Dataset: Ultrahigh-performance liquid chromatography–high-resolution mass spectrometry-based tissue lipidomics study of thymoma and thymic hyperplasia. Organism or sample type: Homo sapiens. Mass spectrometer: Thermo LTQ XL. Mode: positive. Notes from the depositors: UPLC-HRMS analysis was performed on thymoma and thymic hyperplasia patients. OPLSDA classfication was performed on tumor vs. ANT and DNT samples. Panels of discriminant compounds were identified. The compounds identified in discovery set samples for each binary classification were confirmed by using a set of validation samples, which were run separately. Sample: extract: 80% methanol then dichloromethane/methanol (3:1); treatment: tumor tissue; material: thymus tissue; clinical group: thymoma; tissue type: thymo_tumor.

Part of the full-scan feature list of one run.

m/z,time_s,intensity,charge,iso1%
171.464,434,3.1e4,-,-
759.752,434,2.2e4,-,-
429.129,434,2.1e4,-,-
759.152,434,1.8e4,-,-
759.241,434,1.7e4,-,-
794.605,434,1.6e4,1,58
759.970,434,1.3e4,-,-
760.373,434,1.3e4,-,-
759.902,434,1.2e4,1,74
785.634,435,4.7e4,1,27
758.200,435,1.7e4,-,-
759.369,435,1.3e4,-,-
784.507,436,1.0e5,1,50
784.632,436,1.0e5,1,49
784.648,436,7.8e4,1,55
820.581,436,4.8e4,-,-
758.717,436,4.6e4,-,-
784.496,436,4.4e4,-,-
171.352,436,4.4e4,-,-
784.692,436,4.2e4,1,55
785.476,436,2.2e4,-,-
794.892,436,2.1e4,-,-
784.761,436,2.0e4,1,50
965.536,436,1.6e4,-,-
760.837,436,1.5e4,-,-
192.984,436,1.5e4,-,-
682.555,436,1.4e4,-,-
784.478,436,4.5e4,1,44
785.522,436,4.0e4,-,-
192.855,436,3.1e4,-,-
707.541,436,2.4e4,-,-
192.977,436,1.5e4,-,-
785.426,436,1.3e4,3,76
787.142,436,1.3e4,-,-
784.237,436,1.2e4,-,-
198.724,437,3.6e4,-,-
736.584,437,2.1e4,-,-
784.832,437,1.5e4,-,-
784.269,437,1.4e4,-,-
682.563,437,1.4e4,-,-
784.537,438,1.2e5,1,48
785.551,438,1.1e5,1,24
758.678,438,6.2e4,-,-
759.526,438,6.0e4,-,-
784.698,438,5.6e4,-,-
784.716,438,5.3e4,1,53
784.464,438,5.1e4,1,47
784.446,438,5.1e4,1,43
196.836,438,4.5e4,-,-
787.609,438,3.3e4,-,-
784.814,438,2.0e4,1,56
784.899,438,1.6e4,2,65
784.637,439,9.6e4,1,52
784.682,439,4.5e4,1,58
758.488,439,3.6e4,-,-
785.667,439,3.4e4,1,30
198.726,439,3.0e4,-,-
785.497,439,2.0e4,-,-
759.449,439,1.6e4,-,-
784.822,439,1.5e4,1,75
691.508,439,1.2e4,-,-
784.397,440,2.1e4,3,134
784.415,440,2.1e4,2,61
784.352,440,1.5e4,2,99
784.302,440,1.5e4,-,-
965.548,440,1.5e4,-,-
196.839,441,4.7e4,-,-
784.482,441,4.4e4,1,50
758.663,441,4.0e4,-,-
784.865,441,1.4e4,-,-
617.955,441,1.3e4,-,-
784.515,442,7.9e4,1,46
784.654,442,7.1e4,1,51
784.528,442,6.3e4,1,46
792.604,442,3.3e4,-,-
784.322,442,1.4e4,-,-
784.331,442,1.2e4,-,-
784.313,442,1.2e4,-,-
806.564,443,4.2e4,-,-
690.505,443,3.8e4,-,-
429.137,443,2.0e4,-,-
758.455,443,1.8e4,-,-
818.626,443,1.8e4,-,-
842.623,443,1.3e4,-,-
741.547,443,1.2e4,-,-
820.608,444,8.0e4,1,19
718.537,444,3.5e4,1,33
766.501,444,2.1e4,1,54
706.611,444,1.5e4,-,-
784.847,444,1.2e4,-,-
632.522,444,2.0e4,1,45
766.512,445,2.6e4,-,-
730.537,445,1.8e4,1,49
768.588,446,1.3e4,-,-
100.623,447,1.3e5,-,-
780.552,447,6.8e4,1,41
196.841,447,4.2e4,-,-
744.553,447,2.4e4,-,-
198.719,447,2.0e4,-,-
625.485,447,1.8e4,-,-
102.091,449,3.1e4,-,-
196.844,450,3.0e4,-,-
811.637,450,2.6e4,-,-
811.578,450,2.5e4,-,-
627.532,451,2.6e4,1,48
825.615,451,2.4e4,1,23
656.523,451,1.4e4,-,-
904.672,451,1.2e4,-,-
810.644,452,5.2e4,1,43
797.585,452,5.0e4,-,-
758.594,452,4.4e4,-,-
100.734,452,3.4e4,-,-
811.566,452,2.6e4,-,-
524.502,453,1.2e5,1,30
887.561,453,5.2e4,-,-
113.107,453,4.9e4,-,-
690.541,453,3.2e4,-,-
808.553,453,2.1e4,-,-
808.533,453,1.3e4,-,-
174.160,453,1.2e4,-,-
932.618,453,6.7e4,1,52
824.612,453,3.6e4,-,-
810.557,453,3.0e4,-,-
908.598,453,1.9e4,-,-
930.602,454,9.5e4,1,50
766.517,454,3.2e4,-,-
766.505,454,2.4e4,-,-
888.569,456,1.8e4,-,-
786.617,458,3.1e4,-,-
198.725,458,2.4e4,-,-
808.616,458,2.3e4,-,-
784.708,459,3.7e4,1,50
784.451,459,3.2e4,1,68
784.724,459,3.1e4,1,58
793.608,459,1.5e4,1,67
844.617,460,2.3e4,1,57
786.546,460,2.0e4,-,-
784.308,460,1.7e4,1,49
429.145,460,1.6e4,-,-
784.840,461,2.0e4,2,50
784.826,461,2.0e4,1,48
784.338,461,1.9e4,2,70
784.796,461,1.9e4,1,68
784.272,461,1.9e4,2,112
784.891,461,1.8e4,2,69
785.085,461,1.6e4,3,81
174.242,461,1.5e4,-,-
794.898,461,1.5e4,-,-
784.987,461,1.5e4,-,-
174.354,461,1.3e4,-,-
196.274,461,2.2e4,-,-
784.820,461,2.1e4,1,46
784.346,461,1.9e4,2,93
784.881,461,1.5e4,2,79
785.271,461,1.3e4,2,109
785.021,461,1.2e4,-,-
785.282,461,1.2e4,2,117
784.647,462,9.5e4,1,40
784.664,462,6.6e4,1,47
785.648,462,4.4e4,1,28
196.399,462,2.3e4,-,-
784.358,462,2.0e4,3,208
785.611,463,1.3e5,-,-
784.520,463,8.7e4,1,56
196.148,463,5.3e4,2,18
785.522,463,4.2e4,1,26
198.721,463,2.1e4,-,-
794.879,463,1.8e4,-,-
785.410,463,1.7e4,3,92
784.298,463,1.7e4,2,155
784.242,463,1.5e4,-,-
429.157,463,1.5e4,-,-
198.716,463,1.4e4,-,-
785.863,463,1.3e4,-,-
784.924,463,1.3e4,3,84
792.604,464,3.2e4,-,-
784.263,464,1.7e4,1,64
717.606,464,1.5e4,-,-
785.013,464,1.5e4,-,-
784.945,464,1.2e4,-,-
787.609,465,3.3e4,-,-
785.675,465,2.5e4,-,-
784.379,465,2.3e4,3,149
784.284,465,1.5e4,2,135
784.882,465,1.4e4,-,-
785.848,465,1.2e4,-,-
810.572,466,8.4e4,-,-
818.565,466,2.4e4,1,60
784.807,466,2.1e4,-,-
429.164,466,1.7e4,-,-
784.905,466,1.5e4,-,-
965.613,466,1.4e4,-,-
784.955,466,1.3e4,-,-
199.361,466,1.2e4,-,-
762.527,467,8.4e4,1,39
811.634,467,4.7e4,1,31
196.844,467,4.2e4,-,-
749.576,467,2.3e4,-,-
577.471,467,1.4e4,-,-
784.273,467,1.3e4,-,-
